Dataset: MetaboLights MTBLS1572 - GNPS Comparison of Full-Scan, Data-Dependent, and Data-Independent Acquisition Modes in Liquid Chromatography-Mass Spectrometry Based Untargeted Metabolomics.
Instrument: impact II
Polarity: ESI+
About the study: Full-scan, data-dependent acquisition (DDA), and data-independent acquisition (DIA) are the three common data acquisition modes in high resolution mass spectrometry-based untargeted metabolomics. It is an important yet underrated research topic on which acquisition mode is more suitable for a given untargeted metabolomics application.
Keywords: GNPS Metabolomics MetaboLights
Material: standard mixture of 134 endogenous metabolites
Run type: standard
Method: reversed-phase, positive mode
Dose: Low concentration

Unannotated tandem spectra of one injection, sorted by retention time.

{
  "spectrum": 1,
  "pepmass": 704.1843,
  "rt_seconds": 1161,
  "mz": [95.0859,109.1024,134.9832,169.0252,223.0646,299.0604,355.0694,371.1001,573.4876,574.4925,575.5023,576.5083,577.5080],
  "intensity": [13,6,8,7,11,7,11,7,45,21,100,39,10]
}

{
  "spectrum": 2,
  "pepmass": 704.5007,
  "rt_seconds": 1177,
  "mz": [71.0852,81.0701,95.0860,109.1012,121.1013,134.9824,169.0264,223.0624,239.2377,263.2397,355.0691,371.1006,573.4879,574.4919,575.5042,576.5080,577.5085],
  "intensity": [5,6,7,7,5,7,5,6,8,6,12,6,41,22,100,37,6]
}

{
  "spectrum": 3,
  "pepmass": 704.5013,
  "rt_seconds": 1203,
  "mz": [57.0703,71.0857,81.0697,83.0852,95.0856,109.1010,121.1008,123.1184,134.9820,169.0275,239.2376,573.4879,574.4899,575.5036,576.5067,577.5106],
  "intensity": [5,5,6,4,8,5,6,5,10,6,6,46,16,100,39,10]
}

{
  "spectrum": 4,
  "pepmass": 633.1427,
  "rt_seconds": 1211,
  "mz": [73.0465,372.1022,373.0965,374.0991,633.1506],
  "intensity": [7,5,6,5,100]
}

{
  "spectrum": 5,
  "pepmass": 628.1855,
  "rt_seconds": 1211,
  "mz": [73.0468,91.0580,149.0453,167.0565,207.0332,223.0640,224.0644,225.0429,266.9987,281.0504,282.0514,285.0113,286.0075,297.0818,299.0631,300.0652,341.0193,355.0698,356.0704,357.0663,359.0296,371.1012,372.1019,373.1010,429.0875,445.1204,446.1186,447.1178],
  "intensity": [53,9,6,6,5,45,7,10,13,11,4,20,4,11,19,5,7,47,15,9,8,100,32,17,4,23,11,8]
}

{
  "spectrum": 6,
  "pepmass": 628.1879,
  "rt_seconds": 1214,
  "mz": [73.0468,91.0575,149.0450,167.0563,207.0322,223.0637,224.0650,225.0438,225.0618,266.9990,281.0512,282.0521,285.0095,297.0827,299.0619,300.0623,341.0171,355.0699,356.0706,357.0684,359.0297,371.1011,372.1024,373.0987,429.0890,445.1200,446.1208,447.1199],
  "intensity": [54,11,10,6,7,54,10,12,5,17,23,5,17,12,22,5,7,59,20,9,9,100,30,17,6,32,14,8]
}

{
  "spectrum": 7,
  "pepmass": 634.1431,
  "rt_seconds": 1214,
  "mz": [73.0468,75.0436,91.0572,223.0629,224.0661,225.0451,225.0600,268.9956,287.0069,299.0627,356.0679,357.0676,358.0680,359.0687,371.1003,372.1030,373.0995,374.0995,375.0940,448.1170,449.1192,634.1500],
  "intensity": [3,1,2,3,2,1,3,1,1,1,2,3,2,2,1,2,4,3,2,2,1,100]
}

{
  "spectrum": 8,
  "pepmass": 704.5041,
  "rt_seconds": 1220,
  "mz": [81.0698,85.1015,95.0856,109.1020,121.1036,134.9816,137.1322,239.2378,313.2749,573.4883,574.4922,575.5043,576.5082,577.5136],
  "intensity": [6,4,5,6,3,9,4,4,5,41,17,100,43,10]
}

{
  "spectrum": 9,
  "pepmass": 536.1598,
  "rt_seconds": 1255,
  "mz": [73.0472,91.0574,147.0662,149.0455,150.0459,167.0558,207.0324,221.0857,223.0638,224.0662,225.0441,239.0953,281.0519,282.0525,297.0837,299.0619,300.0614,301.0588,326.9686,344.9760,415.0347,503.1073,504.1078,505.1059,519.1384,520.1410,521.1350,536.1645],
  "intensity": [55,11,34,38,7,23,11,6,26,7,15,7,64,17,6,100,22,14,8,17,12,67,27,22,25,14,10,27]
}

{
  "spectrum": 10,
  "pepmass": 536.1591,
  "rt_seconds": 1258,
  "mz": [73.0469,91.0578,147.0660,149.0451,150.0456,167.0557,221.0848,223.0639,225.0436,239.0952,281.0515,282.0510,283.0497,299.0619,300.0628,301.0609,326.9657,344.9757,359.0284,415.0365,416.0382,503.1083,504.1086,505.1064,506.1038,519.1406,520.1422,521.1364],
  "intensity": [88,17,46,71,8,31,14,14,10,10,86,22,9,100,26,12,10,14,10,25,8,87,38,26,9,47,17,13]
}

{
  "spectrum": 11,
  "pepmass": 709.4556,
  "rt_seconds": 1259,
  "mz": [81.0696,95.0855,109.1019,134.9823,573.4909,575.5060,576.5055,577.5128,595.4703,596.4716,597.4856,598.4955,599.5041,601.5192,707.4642],
  "intensity": [7,7,7,100,8,25,7,10,12,8,26,12,11,7,44]
}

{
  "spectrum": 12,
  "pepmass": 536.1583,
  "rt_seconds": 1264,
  "mz": [73.0468,91.0572,147.0662,149.0454,150.0465,167.0560,221.0848,223.0647,225.0434,239.0958,281.0514,282.0516,283.0490,299.0623,300.0630,301.0597,326.9662,341.0184,344.9770,359.0290,415.0381,416.0381,503.1081,504.1090,505.1059,519.1406,520.1411,521.1384],
  "intensity": [100,21,62,93,10,28,14,12,9,11,100,22,11,92,26,14,14,9,18,11,25,9,98,40,25,55,26,17]
}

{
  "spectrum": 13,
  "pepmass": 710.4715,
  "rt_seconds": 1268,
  "mz": [81.0700,95.0858,109.1030,134.9821,575.5024,576.5062,597.4863,598.4886,599.5025,600.5114,601.5202,707.4601,708.4650],
  "intensity": [9,13,11,100,26,15,44,20,21,13,17,26,31]
}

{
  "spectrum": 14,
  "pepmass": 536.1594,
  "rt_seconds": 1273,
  "mz": [73.0469,91.0576,147.0659,149.0454,167.0560,221.0850,223.0644,225.0439,239.0959,281.0518,282.0522,283.0487,299.0622,300.0632,301.0599,326.9669,341.0196,344.9765,359.0288,415.0371,416.0381,503.1091,504.1090,505.1080,519.1402,520.1389,521.1383,536.1661],
  "intensity": [94,21,55,81,30,13,13,9,9,89,23,11,100,24,15,15,9,17,11,27,9,91,40,28,42,19,15,35]
}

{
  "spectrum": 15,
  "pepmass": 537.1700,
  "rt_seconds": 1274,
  "mz": [73.0469,91.0576,147.0661,149.0453,150.0467,167.0558,221.0848,223.0629,281.0517,282.0527,283.0487,299.0626,300.0628,301.0604,326.9667,341.0178,344.9771,359.0290,415.0379,416.0385,503.1094,504.1098,505.1072,506.1088,519.1406,520.1405,521.1382,537.1685],
  "intensity": [100,22,60,84,9,33,14,14,100,25,14,100,27,16,15,9,19,12,27,12,88,42,27,10,41,27,16,17]
}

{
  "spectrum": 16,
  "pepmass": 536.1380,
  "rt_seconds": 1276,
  "mz": [73.0468,91.0573,147.0662,149.0454,150.0463,167.0557,221.0852,223.0647,225.0435,239.0947,281.0516,282.0517,283.0483,299.0624,300.0628,301.0591,326.9660,344.9767,359.0305,415.0374,416.0375,503.1085,504.1090,505.1086,506.1075,519.1398,520.1390,521.1376],
  "intensity": [88,19,47,74,10,30,11,9,9,11,89,20,13,100,26,15,11,18,11,28,9,81,43,26,8,50,22,17]
}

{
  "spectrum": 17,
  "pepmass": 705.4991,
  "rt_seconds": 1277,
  "mz": [57.0694,67.0542,71.0855,81.0699,83.0857,85.1003,93.0693,95.0853,109.1020,121.1015,123.1173,134.9816,169.0263,239.2385,263.2388,313.2755,573.4859,574.4921,575.5035,576.5074,577.5114,595.4717,597.4896],
  "intensity": [5,3,4,7,5,3,4,7,6,3,4,16,5,5,3,4,14,15,100,40,9,4,5]
}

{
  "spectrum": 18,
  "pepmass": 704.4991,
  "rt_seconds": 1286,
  "mz": [57.0699,71.0861,81.0697,95.0856,97.1014,109.1015,121.1014,123.1177,134.9816,135.1165,169.0270,239.2381,313.2747,573.4901,574.4921,575.5031,576.5054,577.5093,595.4682],
  "intensity": [4,4,5,9,2,6,3,4,9,3,7,5,4,35,17,100,37,8,4]
}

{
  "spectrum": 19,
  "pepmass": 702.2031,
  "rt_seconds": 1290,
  "mz": [73.0469,149.0454,167.0556,223.0638,224.0651,266.9988,281.0513,285.0099,297.0831,299.0617,341.0174,355.0697,356.0708,357.0695,359.0287,360.0288,371.1012,372.1020,373.1005,429.0901,430.0909,445.1204,446.1215,447.1183,573.4883,575.5038,576.5062,702.2136],
  "intensity": [50,19,12,77,14,17,27,21,23,30,27,97,35,18,29,13,100,32,17,34,13,66,26,16,24,51,19,15]
}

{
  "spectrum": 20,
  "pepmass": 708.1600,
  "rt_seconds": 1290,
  "mz": [73.0468,95.0855,109.1012,134.9821,223.0642,224.0650,225.0607,356.0701,357.0699,358.0660,359.0673,371.1011,372.1018,373.1015,374.0998,375.1022,431.0898,432.0898,447.1208,448.1201,449.1169,575.5020,576.5101,577.5107,595.4709,597.4856,598.4886,599.5012],
  "intensity": [27,13,9,100,23,14,12,25,26,17,11,10,14,20,21,12,15,12,22,22,11,30,74,23,11,32,11,14]
}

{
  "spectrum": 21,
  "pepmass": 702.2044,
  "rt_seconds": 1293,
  "mz": [73.0469,91.0573,149.0452,167.0559,223.0641,224.0644,225.0435,266.9994,281.0515,285.0098,297.0827,299.0620,341.0184,355.0703,356.0708,357.0689,359.0287,371.1011,372.1024,373.0981,429.0897,430.0888,445.1205,446.1213,447.1201,573.4878,575.5037,702.2137],
  "intensity": [41,10,19,17,72,13,11,15,29,17,20,29,27,100,30,17,26,100,33,17,37,14,74,27,18,9,18,18]
}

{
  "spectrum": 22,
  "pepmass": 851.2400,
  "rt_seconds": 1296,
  "mz": [73.0471,149.0456,223.0632,267.0005,281.0515,285.0119,297.0828,299.0623,341.0186,355.0705,356.0713,357.0684,359.0287,360.0294,361.0251,371.1017,372.1029,373.0984,429.0905,430.0894,431.0869,445.1199,446.1223,447.1184,519.1373,815.2079,816.2125,817.2098],
  "intensity": [13,8,24,8,17,7,11,21,11,100,39,18,21,7,5,71,26,13,25,12,7,34,15,10,7,9,5,6]
}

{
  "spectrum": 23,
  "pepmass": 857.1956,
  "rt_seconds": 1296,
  "mz": [355.0680,357.0691,373.1012,375.0977,441.2986,442.3019,855.2072,857.2053],
  "intensity": [4,5,5,5,28,7,100,72]
}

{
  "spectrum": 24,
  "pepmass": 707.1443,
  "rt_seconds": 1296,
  "mz": [73.0467,81.0703,95.0859,109.1011,134.9822,169.0263,223.0635,224.0644,281.0516,299.0625,355.0695,356.0708,357.0679,358.0678,359.0286,361.0283,371.1020,372.1031,373.0987,374.1003,446.1201,447.1187,448.1199,575.5036,576.5079,577.5098,595.4722,597.4888],
  "intensity": [15,6,11,9,45,6,10,8,5,5,7,9,16,8,5,6,9,11,14,6,7,9,6,100,50,11,5,11]
}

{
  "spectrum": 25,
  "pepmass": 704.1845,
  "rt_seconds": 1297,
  "mz": [73.0469,91.0570,134.9820,149.0455,223.0639,224.0635,266.9996,281.0508,285.0094,297.0823,299.0626,341.0181,355.0706,356.0706,357.0686,359.0294,371.1009,372.1022,373.1013,429.0891,430.0893,445.1203,446.1211,447.1197,573.4884,574.4911,575.5027,576.5062],
  "intensity": [41,13,10,14,47,9,9,18,12,11,19,18,53,20,13,20,62,25,14,17,11,31,15,12,36,17,100,38]
}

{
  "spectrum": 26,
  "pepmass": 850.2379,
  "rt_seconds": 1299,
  "mz": [73.0468,149.0448,167.0559,223.0636,281.0516,285.0103,297.0832,299.0622,341.0190,355.0701,356.0706,357.0679,359.0280,371.1020,372.1019,373.1000,429.0895,430.0893,431.0892,445.1212,446.1210,447.1194,503.1076,519.1393,815.2149,816.2162,817.2144,850.2479],
  "intensity": [15,9,7,23,17,7,15,15,14,100,34,21,18,59,18,12,30,12,6,30,12,9,6,10,8,8,7,41]
}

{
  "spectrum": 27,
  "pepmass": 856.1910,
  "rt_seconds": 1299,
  "mz": [73.0478,223.0639,224.0637,343.0167,355.0721,356.0723,357.0697,358.0662,361.0274,371.1025,372.1046,373.1000,374.1014,430.0926,431.0909,432.0907,441.2984,446.1219,447.1192,448.1190,819.2098,853.2513,854.2531],
  "intensity": [35,33,22,22,61,65,100,46,32,51,36,81,46,26,24,32,54,21,35,38,21,92,58]
}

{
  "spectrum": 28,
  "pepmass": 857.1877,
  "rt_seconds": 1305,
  "mz": [355.0705,356.0715,357.0652,358.0688,373.0982,441.2983,854.2448,855.2060],
  "intensity": [2,2,4,2,4,4,5,100]
}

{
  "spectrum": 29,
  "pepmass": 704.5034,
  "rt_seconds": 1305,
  "mz": [57.0700,67.0542,71.0858,81.0695,85.1017,95.0851,97.1010,107.0855,109.1013,123.1171,134.9821,169.0260,239.2378,313.2718,355.0690,371.1029,445.1184,573.4878,574.4922,575.5031,576.5065,577.5121,595.4694],
  "intensity": [5,3,5,6,4,6,3,2,6,3,8,6,4,3,3,2,2,35,15,100,38,7,4]
}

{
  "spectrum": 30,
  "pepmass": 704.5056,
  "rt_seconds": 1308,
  "mz": [57.0695,67.0544,71.0853,81.0696,83.0864,85.1007,93.0709,95.0859,97.1013,109.1023,121.1018,123.1176,134.9823,137.1325,169.0260,239.2373,263.2385,313.2740,355.0688,573.4883,574.4916,575.5038,576.5074,577.5114,595.4681],
  "intensity": [3,4,3,4,3,2,3,9,3,4,2,4,10,3,6,4,3,3,3,38,13,100,38,8,3]
}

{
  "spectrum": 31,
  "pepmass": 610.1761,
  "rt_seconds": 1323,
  "mz": [73.0469,91.0577,147.0659,149.0454,167.0556,221.0845,222.0845,239.0955,267.0005,267.9991,281.0520,282.0507,285.0097,286.0073,299.0619,300.0641,355.0703,356.0717,357.0714,371.1024,373.0798,400.9861,415.0368,418.9964,577.1243,578.1321,610.1851],
  "intensity": [72,15,12,24,11,18,6,17,11,6,23,6,23,6,24,7,95,32,16,5,6,9,5,5,9,6,100]
}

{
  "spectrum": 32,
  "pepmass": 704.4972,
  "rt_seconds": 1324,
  "mz": [57.0702,71.0863,81.0698,83.0855,95.0851,109.1022,123.1172,134.9824,169.0261,239.2374,313.2748,573.4882,574.4922,575.5035,576.5095,577.5125],
  "intensity": [3,3,6,4,7,4,3,7,5,4,5,39,10,100,35,10]
}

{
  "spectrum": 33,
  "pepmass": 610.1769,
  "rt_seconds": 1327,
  "mz": [73.0468,91.0576,147.0655,149.0455,167.0561,221.0844,239.0959,266.9990,268.0008,281.0514,282.0530,285.0099,286.0091,297.0818,299.0611,300.0624,344.9783,355.0697,356.0707,357.0703,371.0983,373.0813,400.9837,415.0358,418.9964,577.1250,578.1313,610.1840],
  "intensity": [82,20,12,24,13,24,21,15,5,23,6,18,6,7,32,6,6,81,29,14,6,7,7,6,8,8,5,100]
}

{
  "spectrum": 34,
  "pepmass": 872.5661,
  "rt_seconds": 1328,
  "mz": [441.2958,455.3146,533.2546,534.2537,592.2709,593.2768,594.2784,872.5758],
  "intensity": [10,10,22,8,16,63,20,100]
}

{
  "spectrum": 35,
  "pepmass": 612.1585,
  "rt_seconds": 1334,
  "mz": [73.0468,91.0575,147.0658,149.0452,167.0554,207.0330,221.0842,223.0642,225.0429,239.0956,267.0000,267.9987,281.0518,282.0511,285.0108,286.0101,297.0829,299.0614,300.0614,355.0703,356.0704,357.0698,371.1048,373.0822,400.9859,418.9953,577.1294,610.1851],
  "intensity": [98,26,16,25,18,9,30,25,11,19,21,8,32,8,24,8,23,40,14,100,31,26,9,10,10,10,9,96]
}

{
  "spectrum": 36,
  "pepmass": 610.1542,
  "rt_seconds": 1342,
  "mz": [73.0470,91.0577,147.0663,149.0449,167.0570,221.0852,239.0959,266.9992,267.9999,281.0518,282.0543,285.0104,286.0113,299.0611,355.0706,356.0712,357.0665,371.1008,373.0805,400.9839,401.9865,415.0408,418.9959,577.1273],
  "intensity": [100,23,14,27,10,32,29,21,7,20,6,25,7,36,96,41,16,8,11,10,9,7,12,13]
}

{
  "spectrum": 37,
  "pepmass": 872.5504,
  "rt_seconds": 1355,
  "mz": [533.2573,592.2672,593.2759,594.2774],
  "intensity": [32,29,100,39]
}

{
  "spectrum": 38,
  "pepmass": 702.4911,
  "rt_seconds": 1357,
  "mz": [57.0700,71.0856,81.0700,85.1025,93.0697,95.0853,109.1016,169.0263,239.2388,313.2738,573.4886,574.4910,575.5027,576.5056,577.5093],
  "intensity": [4,4,4,3,4,8,4,4,3,4,44,18,100,35,4]
}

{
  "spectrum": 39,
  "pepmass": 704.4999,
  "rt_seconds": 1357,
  "mz": [57.0700,67.0543,71.0858,81.0703,93.0694,95.0856,109.1017,123.1174,134.9823,169.0265,239.2385,313.2744,573.4874,574.4927,575.5036,576.5060,577.5133,595.4719],
  "intensity": [4,4,3,4,2,5,6,3,7,5,4,2,30,12,100,33,7,3]
}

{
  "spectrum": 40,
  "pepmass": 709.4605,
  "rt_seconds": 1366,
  "mz": [81.0699,95.0855,109.1016,134.9822,573.4918,575.5052,576.5068,577.5094,595.4684,597.4841,598.4849,599.4991,601.5193,707.4628],
  "intensity": [8,12,8,100,8,33,12,13,13,32,13,12,8,47]
}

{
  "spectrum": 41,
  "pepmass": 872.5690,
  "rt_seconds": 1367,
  "mz": [533.2548,534.2566,592.2708,593.2747,594.2806,872.5750],
  "intensity": [22,9,19,54,17,100]
}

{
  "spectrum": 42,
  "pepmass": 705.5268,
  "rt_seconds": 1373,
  "mz": [57.0701,71.0855,81.0697,85.1009,95.0852,97.1012,109.1016,123.1167,134.9820,169.0266,239.2364,263.2379,313.2736,573.4871,574.4884,575.5021,576.5073,577.5081,595.4708,597.4886],
  "intensity": [4,4,7,3,8,3,5,3,20,6,5,4,4,12,13,100,37,9,4,5]
}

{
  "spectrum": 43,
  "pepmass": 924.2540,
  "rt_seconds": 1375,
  "mz": [73.0470,147.0646,149.0447,223.0642,281.0516,282.0515,297.0836,299.0624,341.0184,342.0169,355.0701,356.0718,357.0697,359.0283,360.0282,371.1016,372.1021,373.0996,415.0361,429.0900,430.0896,431.0880,445.1198,446.1204,447.1188,519.1345,889.2330,890.2350],
  "intensity": [8,5,7,20,16,5,9,13,15,5,100,29,19,20,7,81,28,15,6,45,15,11,36,14,7,5,6,7]
}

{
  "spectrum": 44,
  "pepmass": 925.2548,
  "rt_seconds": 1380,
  "mz": [73.0472,149.0459,223.0637,224.0649,281.0515,297.0818,299.0619,300.0624,341.0187,355.0707,356.0721,357.0693,358.0691,359.0284,371.1017,372.1026,373.1005,429.0898,430.0914,431.0895,445.1209,446.1207,447.1192,503.1078,519.1401,889.2272,890.2409,891.2308],
  "intensity": [10,5,19,5,13,9,13,6,12,100,30,19,5,15,72,25,14,45,19,11,33,14,9,5,5,6,6,5]
}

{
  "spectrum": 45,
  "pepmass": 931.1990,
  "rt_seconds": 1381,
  "mz": [355.0718,357.0683,358.0688,371.0995,372.1024,373.1003,431.0894,447.1207,731.4548,928.2678,929.2247],
  "intensity": [6,6,6,5,5,7,8,4,4,9,100]
}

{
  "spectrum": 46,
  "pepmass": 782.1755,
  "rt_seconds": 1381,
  "mz": [184.0732,355.0721,356.0691,357.0715,371.1017,372.1053,373.0988,447.1173],
  "intensity": [100,39,41,57,46,44,70,43]
}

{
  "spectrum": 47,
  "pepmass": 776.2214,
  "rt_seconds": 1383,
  "mz": [73.0468,149.0448,167.0552,223.0639,224.0647,266.9993,281.0503,285.0099,297.0825,299.0629,341.0182,355.0702,356.0703,357.0686,359.0281,371.1016,372.1023,373.0986,429.0892,430.0896,445.1206,446.1212,447.1184,503.1080,504.1086,519.1395,741.1948,776.2327],
  "intensity": [26,13,9,43,8,9,20,10,14,22,22,100,30,18,24,82,30,12,25,10,42,19,10,17,7,10,10,28]
}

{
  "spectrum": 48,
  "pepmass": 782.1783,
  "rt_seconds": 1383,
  "mz": [73.0467,149.0462,184.0739,223.0637,225.0614,281.0502,283.0498,299.0641,301.0595,343.0180,355.0686,356.0702,357.0669,358.0685,359.0672,371.1024,372.1035,373.0982,374.0992,375.0943,431.0888,446.1232,447.1140,448.1201,506.1071,779.2346,780.2348,782.1873],
  "intensity": [3,2,2,3,3,2,2,2,2,2,4,6,6,5,2,4,3,6,4,2,2,2,2,3,2,3,4,100]
}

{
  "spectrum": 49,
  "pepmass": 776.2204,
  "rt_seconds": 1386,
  "mz": [73.0468,147.0658,149.0451,167.0558,223.0639,224.0646,266.9997,281.0513,285.0103,297.0824,299.0619,341.0184,355.0702,356.0708,357.0680,359.0283,371.1009,372.1016,373.0995,429.0889,430.0899,445.1202,446.1208,447.1189,503.1086,504.1085,519.1389,741.1945],
  "intensity": [26,9,14,12,45,11,10,24,9,16,24,22,100,33,18,23,73,27,15,24,9,46,17,11,17,8,9,11]
}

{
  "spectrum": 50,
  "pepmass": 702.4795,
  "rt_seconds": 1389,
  "mz": [57.0699,67.0545,71.0859,81.0699,83.0860,85.1017,95.0858,109.1014,121.1001,123.1179,169.0259,239.2374,263.2372,313.2746,573.4887,574.4898,575.5038,576.5062,577.5113],
  "intensity": [5,3,5,5,4,3,5,5,4,4,5,6,3,3,42,18,100,33,4]
}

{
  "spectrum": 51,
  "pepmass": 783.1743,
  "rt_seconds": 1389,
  "mz": [184.0732,357.0677,781.1886],
  "intensity": [3,2,100]
}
